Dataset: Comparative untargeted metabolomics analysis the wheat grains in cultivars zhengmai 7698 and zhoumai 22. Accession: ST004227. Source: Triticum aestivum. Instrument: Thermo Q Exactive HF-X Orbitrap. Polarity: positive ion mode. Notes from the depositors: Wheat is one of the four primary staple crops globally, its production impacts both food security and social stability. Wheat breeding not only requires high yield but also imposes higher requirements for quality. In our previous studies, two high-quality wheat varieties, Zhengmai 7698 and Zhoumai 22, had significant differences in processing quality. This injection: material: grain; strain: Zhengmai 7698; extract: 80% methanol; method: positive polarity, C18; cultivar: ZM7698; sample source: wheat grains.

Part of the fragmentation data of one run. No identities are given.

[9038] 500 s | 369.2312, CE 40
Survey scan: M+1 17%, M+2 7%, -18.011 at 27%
56.9656 858,
319.1943 2791,
337.2049 10000,
338.2082 1182,
355.2153 2018

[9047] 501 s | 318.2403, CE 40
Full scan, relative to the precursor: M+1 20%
56.9655 82,
60.0451 94,
90.9770 79,
110.9753 64,
194.1159 305,
208.1310 876,
208.1518 60,
215.0492 313,
215.0757 129,
218.1520 70,
246.1831 307,
256.2640 111,
300.9601 130,
318.2409 10000

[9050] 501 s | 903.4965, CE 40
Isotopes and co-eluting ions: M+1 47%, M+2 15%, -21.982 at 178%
124.9376 469,
213.9080 1025,
213.9346 1423,
268.9808 617,
286.9905 10000,
300.9515 557,
305.0007 510,
461.2033 961,
903.4969 4316

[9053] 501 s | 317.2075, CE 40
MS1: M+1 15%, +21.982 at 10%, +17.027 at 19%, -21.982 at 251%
56.9655 254,
62.9824 334,
84.9605 142,
90.0792 121,
128.9867 130,
180.1487 120,
194.1162 331,
208.1313 965,
214.2408 1962,
246.1831 464,
249.9134 146,
285.0970 134,
300.9774 424,
317.2076 10000

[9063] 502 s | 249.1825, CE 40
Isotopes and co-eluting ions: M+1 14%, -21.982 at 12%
57.0706 6521,
84.0812 6823,
84.9603 8214,
95.0859 5126,
98.0968 3600,
105.0701 5433,
109.1021 3070,
136.1125 2991,
137.0596 4563,
193.1231 10000,
203.0587 3272,
220.9049 4251,
231.1862 3537,
234.8566 3163

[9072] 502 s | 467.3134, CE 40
51.9219 403,
51.9246 328,
64.9780 1256,
184.0732 247,
194.9364 647,
262.9222 1240,
300.9770 538,
330.9096 570,
341.2058 301,
421.1592 1010,
435.2873 1272,
435.3484 295,
439.1683 2546,
467.3149 10000

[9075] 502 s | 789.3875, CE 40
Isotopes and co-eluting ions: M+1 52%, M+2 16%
114.8697 567,
184.0744 699,
198.9742 1097,
300.9698 3748,
305.0841 972,
365.1051 8389,
422.1390 576,
422.2065 576,
525.8212 548,
598.7346 897,
627.3346 3901,
708.2236 515,
709.3591 1225,
789.3812 10000

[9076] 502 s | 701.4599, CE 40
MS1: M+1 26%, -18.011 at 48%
77.9314 2125,
97.8554 2013,
126.8690 2062,
150.8383 1802,
177.7804 1916,
191.8195 2211,
232.0713 2538,
242.8056 1974,
277.0904 10000,
291.6780 2199,
300.9644 8357,
357.1096 2217

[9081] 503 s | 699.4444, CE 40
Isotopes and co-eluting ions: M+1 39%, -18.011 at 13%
192.9536 541,
213.9872 406,
214.0091 9258,
243.7262 507,
253.9095 608,
300.9518 1981,
316.1425 504,
537.3012 4035,
557.8015 584,
607.0521 655,
699.4474 10000

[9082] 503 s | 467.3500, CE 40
51.9220 1196,
51.9248 1168,
64.9782 5298,
184.0729 2951,
194.9361 2268,
214.0066 1142,
214.0318 10000,
262.9228 4374,
300.9538 2268,
330.9106 1471,
421.1579 2308,
435.2867 4157,
435.3516 1301,
439.1682 7176

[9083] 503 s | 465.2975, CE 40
64.9782 342,
153.9597 298,
165.0425 264,
300.9680 1252,
410.2137 260,
425.0151 232,
433.3469 315,
447.2887 332,
465.2944 10000

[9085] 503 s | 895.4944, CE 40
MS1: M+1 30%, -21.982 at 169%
124.9380 441,
286.9903 10000,
300.9464 908,
300.9888 529,
710.7452 536,
895.4911 4143

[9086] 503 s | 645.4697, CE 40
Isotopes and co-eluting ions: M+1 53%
121.0673 224,
169.1950 296,
203.0524 287,
300.9534 1709,
333.2045 359,
384.8877 278,
500.5636 253,
585.3391 512,
645.4770 10000

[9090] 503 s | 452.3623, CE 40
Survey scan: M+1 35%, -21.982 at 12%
64.9779 69,
186.0653 222,
300.9511 156,
317.2062 77,
439.1692 84,
452.3628 10000

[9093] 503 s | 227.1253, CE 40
90.9769 10000,
158.9640 1981,
227.1226 1549

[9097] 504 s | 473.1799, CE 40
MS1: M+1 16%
57.0862 530,
64.9781 5914,
90.9771 3785,
200.9525 5449,
288.9220 566,
300.9591 4255,
336.9250 794,
343.2224 1340,
359.1877 1587,
377.1971 5149,
405.1914 5894,
427.1749 10000,
428.1764 919,
445.1830 1830

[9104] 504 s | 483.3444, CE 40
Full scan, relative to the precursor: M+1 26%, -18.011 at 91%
64.9784 168,
80.9484 233,
84.9288 149,
90.9774 408,
95.0864 166,
146.8791 175,
172.9483 149,
278.8961 176,
288.9229 306,
300.9587 283,
423.2483 187,
451.3214 466,
453.3733 586,
483.3476 10000

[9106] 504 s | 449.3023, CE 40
64.9782 1395,
70.0234 831,
86.0968 1336,
90.9774 1123,
128.9772 973,
215.9076 10000,
300.9394 1560,
300.9796 1892,
319.1894 810,
337.1655 1138,
417.1267 2035

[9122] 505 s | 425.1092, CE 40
81.0701 244,
90.9771 5068,
95.0855 234,
135.1162 240,
220.9346 2673,
288.9219 4204,
300.9748 205,
357.1472 244,
425.1086 10000

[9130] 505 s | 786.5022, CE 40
60.0815 409,
86.0970 2070,
87.1002 420,
124.9376 1415,
125.0000 2037,
184.0735 10000,
185.0770 2256,
186.0781 1042,
300.9568 617,
461.2037 2253,
463.2191 1478

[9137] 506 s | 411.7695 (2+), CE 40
86.0969 3619,
124.9997 1207,
163.0155 1379,
216.9272 1584,
319.1937 5090,
320.1982 945,
321.2106 2241,
337.2042 4003,
339.2201 3856,
343.2216 10000,
344.2249 2201,
502.3289 3477,
503.3347 881,
504.3440 3572

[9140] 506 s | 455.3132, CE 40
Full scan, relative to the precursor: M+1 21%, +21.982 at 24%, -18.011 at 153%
64.9781 281,
79.0548 300,
90.9764 299,
93.0698 233,
95.0857 309,
107.0852 279,
136.9305 308,
152.9080 261,
179.1062 267,
272.8076 220,
300.9395 408,
300.9796 497,
318.9255 236,
455.3101 10000

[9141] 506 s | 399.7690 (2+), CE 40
56.9656 2378,
86.0970 6460,
125.0000 2092,
163.0154 2192,
214.2112 3601,
214.2375 2427,
300.9572 1626,
313.2060 1655,
320.1974 1839,
321.2103 6020,
339.2207 10000,
340.2251 2231,
478.3289 9491,
479.3334 3606

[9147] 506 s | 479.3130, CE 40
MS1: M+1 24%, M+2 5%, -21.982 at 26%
86.0968 642,
90.9769 335,
124.9993 294,
184.0735 325,
188.0440 261,
213.7755 836,
213.8017 1107,
300.9680 566,
343.2216 5361,
344.2240 485,
411.2084 352,
421.2333 266,
447.2499 1794,
479.3141 10000

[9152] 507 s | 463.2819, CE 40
64.9782 2141,
116.1147 1092,
188.0452 1874,
200.9533 1236,
214.7698 10000,
229.1141 1043,
229.9502 1086,
241.9584 1041,
268.0504 1212,
299.0607 1285,
300.9774 3008,
445.2727 1815,
445.3647 1118,
448.9714 1095

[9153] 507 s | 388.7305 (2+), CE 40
73.0473 5263,
91.0577 4748,
105.0703 7778,
136.9311 8949,
154.9413 8129,
214.7303 5687,
214.7706 6393,
317.1777 6020,
356.0712 4949,
357.0693 6897,
357.1454 7682,
453.1726 10000,
471.1812 7513,
473.1991 8474

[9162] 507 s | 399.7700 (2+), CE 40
56.9655 2106,
86.0969 6445,
125.0001 2119,
163.0155 2268,
213.3330 3113,
213.3592 5278,
300.9596 2168,
313.2037 1536,
319.1931 1742,
321.2102 6973,
339.2206 10000,
340.2232 1873,
478.3284 9302,
479.3324 3499

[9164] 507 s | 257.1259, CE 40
84.9602 1375,
213.0999 508,
217.0034 545,
217.0107 458,
229.0011 727,
242.9928 490,
243.0164 411,
243.0825 478,
243.1105 10000,
244.1145 440,
257.1274 4402

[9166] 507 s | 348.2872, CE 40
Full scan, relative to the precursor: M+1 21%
82.9456 55,
136.0623 51,
300.9725 84,
302.2463 59,
348.2875 10000

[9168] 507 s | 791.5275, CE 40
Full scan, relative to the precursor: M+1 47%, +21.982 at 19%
81.0705 434,
85.0288 190,
87.9443 281,
87.9495 249,
95.0859 294,
109.1016 243,
209.2518 196,
300.9535 377,
437.2069 311,
511.2910 587,
535.2900 614,
564.7242 190,
629.3439 368,
791.5291 10000

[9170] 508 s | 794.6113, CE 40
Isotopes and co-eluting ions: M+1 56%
86.0965 133,
95.0856 137,
184.0746 170,
300.9443 240,
300.9850 194,
337.7315 111,
352.2348 134,
375.8823 117,
415.1271 138,
441.0604 130,
457.2253 130,
484.3264 331,
488.0495 133,
794.6127 10000

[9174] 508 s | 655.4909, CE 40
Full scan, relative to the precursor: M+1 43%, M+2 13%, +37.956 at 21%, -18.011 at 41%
119.0857 458,
120.0891 328,
186.0253 201,
300.9510 829,
375.2542 239,
652.9485 220,
655.4921 10000

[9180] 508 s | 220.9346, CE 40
58.0659 5151,
90.9771 10000

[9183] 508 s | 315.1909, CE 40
62.9821 135,
64.9778 183,
84.9600 212,
158.9278 217,
232.9265 258,
268.9949 332,
282.9032 367,
283.0501 161,
285.0256 382,
300.9780 140,
301.0254 155,
301.0575 1831,
302.0573 254,
315.1888 10000

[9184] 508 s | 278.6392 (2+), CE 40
80.9484 4746,
81.0704 5561,
84.9602 3567,
95.0860 5079,
129.5245 3704,
149.0234 7456,
158.9279 3980,
201.0463 5224,
219.0570 5793,
232.9282 8676,
240.0994 6176,
250.9386 3952,
278.6390 10000,
317.1790 7117

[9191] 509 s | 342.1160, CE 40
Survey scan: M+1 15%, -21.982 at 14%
90.9771 544,
181.0491 92,
274.2132 468,
300.9452 179,
300.9883 124,
310.1747 114,
328.1868 130,
342.1158 10000

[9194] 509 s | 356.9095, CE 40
73.0474 2008,
90.9771 10000,
91.0579 1861,
220.9345 5727,
270.9760 663,
287.0068 1129,
288.9219 6794,
300.9689 681,
329.2171 442

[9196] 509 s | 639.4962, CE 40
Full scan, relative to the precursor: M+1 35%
71.0526 359,
71.0563 327,
118.8357 211,
300.9742 1230,
359.2533 268,
605.3793 233,
639.4976 10000

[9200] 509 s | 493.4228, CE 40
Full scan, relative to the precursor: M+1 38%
90.9772 4229,
220.9348 1995,
288.9221 4797,
300.9737 326,
357.1477 1172,
425.1323 202,
493.4227 10000

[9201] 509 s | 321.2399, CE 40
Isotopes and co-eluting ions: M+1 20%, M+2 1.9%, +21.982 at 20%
72.0284 56,
215.1568 714,
290.1768 100,
293.2124 147,
300.9529 161,
303.2264 101,
304.1907 69,
308.1878 221,
321.2384 10000

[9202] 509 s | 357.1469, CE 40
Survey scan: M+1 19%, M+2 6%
73.0474 1152,
75.0441 215,
90.9771 5083,
91.0579 971,
107.0523 326,
216.1407 703,
220.9345 2832,
270.9751 345,
285.0103 205,
287.0072 733,
288.9218 3108,
329.2169 205,
357.1471 10000

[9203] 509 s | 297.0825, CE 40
73.0474 2102,
91.0580 1110,
215.8323 628,
225.0433 882,
265.0204 1088,
266.9997 4248,
267.0349 585,
268.0009 509,
269.0147 640,
279.2326 525,
281.0508 1262,
283.0304 10000,
284.0308 1277,
285.0454 2940

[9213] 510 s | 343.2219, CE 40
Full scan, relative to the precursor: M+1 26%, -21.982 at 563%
64.9778 67,
69.0702 70,
90.9768 241,
109.0647 83,
139.0033 64,
140.0461 57,
181.0497 308,
189.9227 66,
240.2331 307,
275.2170 122,
300.9435 121,
300.9830 143,
343.2215 10000

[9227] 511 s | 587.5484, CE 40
62.9825 221,
64.9781 333,
104.1074 227,
124.9377 495,
164.9310 237,
167.9800 766,
198.9747 488,
220.9556 159,
300.9498 260,
315.1899 173,
433.5266 163,
459.1873 2048,
520.2410 2482,
587.5483 10000

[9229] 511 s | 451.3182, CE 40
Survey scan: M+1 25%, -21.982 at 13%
64.9778 208,
111.8667 185,
186.0659 193,
216.9721 1367,
300.9406 210,
300.9749 345,
315.1915 947,
451.3192 10000

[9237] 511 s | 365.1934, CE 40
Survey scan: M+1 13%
73.9344 111,
90.9770 433,
99.9338 124,
119.0855 152,
185.0425 301,
203.0532 538,
214.2127 1882,
220.1319 163,
300.9503 314,
333.1724 146,
347.2597 180,
365.1937 10000

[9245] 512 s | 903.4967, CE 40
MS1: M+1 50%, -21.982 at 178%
124.9377 596,
215.7512 983,
268.9797 541,
286.9902 10000,
305.0007 454,
461.2039 776,
903.4947 3975

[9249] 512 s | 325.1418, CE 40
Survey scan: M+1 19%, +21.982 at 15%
56.9654 393,
64.9778 522,
67.0548 190,
109.1018 174,
142.9384 3733,
187.9049 164,
194.9353 163,
216.0764 210,
256.9069 200,
293.1780 472,
300.9388 507,
300.9825 750,
311.1896 1272,
325.1413 10000

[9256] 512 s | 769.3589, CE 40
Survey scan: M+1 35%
128.9131 1139,
214.9397 10000,
214.9655 2869,
215.0748 1033,
300.9600 3608,
572.7654 1013,
701.3705 4910

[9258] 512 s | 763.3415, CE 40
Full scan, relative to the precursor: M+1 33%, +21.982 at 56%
86.0969 2413,
87.1004 536,
98.9758 681,
124.9998 1832,
170.9967 449,
184.0734 10000,
185.0770 3069,
186.0776 1387,
213.9218 2546,
300.9471 505,
321.0490 1099,
455.1055 478,
457.2321 730,
458.2368 637

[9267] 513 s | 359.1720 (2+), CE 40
67.0549 499,
70.0658 435,
81.0705 488,
88.0762 697,
98.9758 553,
131.0016 1553,
147.0308 2107,
149.0122 924,
156.0361 1396,
158.9967 544,
228.0575 655,
278.1458 1407,
293.0544 511,
359.1720 10000

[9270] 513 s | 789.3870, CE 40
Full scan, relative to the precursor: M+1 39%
139.8316 596,
184.0724 843,
185.0254 638,
185.0431 2269,
198.9751 1453,
203.0531 2460,
300.9468 1271,
347.0954 2111,
365.1056 1893,
465.2829 1156,
609.3195 1243,
627.3318 3208,
771.0405 610,
789.3804 10000

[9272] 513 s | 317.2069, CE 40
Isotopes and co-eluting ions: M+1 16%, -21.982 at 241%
56.9655 712,
62.9825 3835,
84.9598 156,
97.9677 210,
106.0863 213,
110.9754 184,
220.0960 155,
257.1419 778,
275.1537 812,
285.0563 210,
300.9431 174,
300.9767 242,
317.2069 10000

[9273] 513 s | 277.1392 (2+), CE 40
67.0549 895,
69.0704 607,
79.0548 891,
81.0705 940,
93.0702 1278,
95.0858 780,
107.0859 690,
131.0015 2625,
147.0308 1013,
149.0122 1989,
156.0361 708,
196.1121 872,
217.3525 597,
277.1374 10000

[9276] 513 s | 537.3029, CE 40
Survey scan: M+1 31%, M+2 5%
216.1012 94,
216.1275 167,
300.9462 62,
537.3031 10000

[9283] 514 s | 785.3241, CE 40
86.0969 2229,
124.9999 1888,
184.0734 10000,
185.0769 682

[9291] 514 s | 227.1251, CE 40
90.9769 10000,
158.9639 1915,
227.1214 1378

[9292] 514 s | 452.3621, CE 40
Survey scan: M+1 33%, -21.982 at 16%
62.9823 145,
116.1507 54,
136.9307 273,
154.9415 207,
172.9520 139,
186.0651 237,
190.9630 84,
210.9683 165,
228.9780 119,
300.9544 188,
317.2100 384,
322.2802 63,
452.3664 10000

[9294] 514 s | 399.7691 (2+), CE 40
56.9656 2097,
86.0969 6060,
125.0002 1887,
142.9389 1173,
163.0156 1946,
213.7953 3333,
313.2054 1497,
319.1934 1401,
320.1989 1293,
321.2098 6680,
339.2207 10000,
340.2257 1537,
478.3293 9292,
479.3323 3455

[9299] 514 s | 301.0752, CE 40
245.0780 759,
301.0791 10000
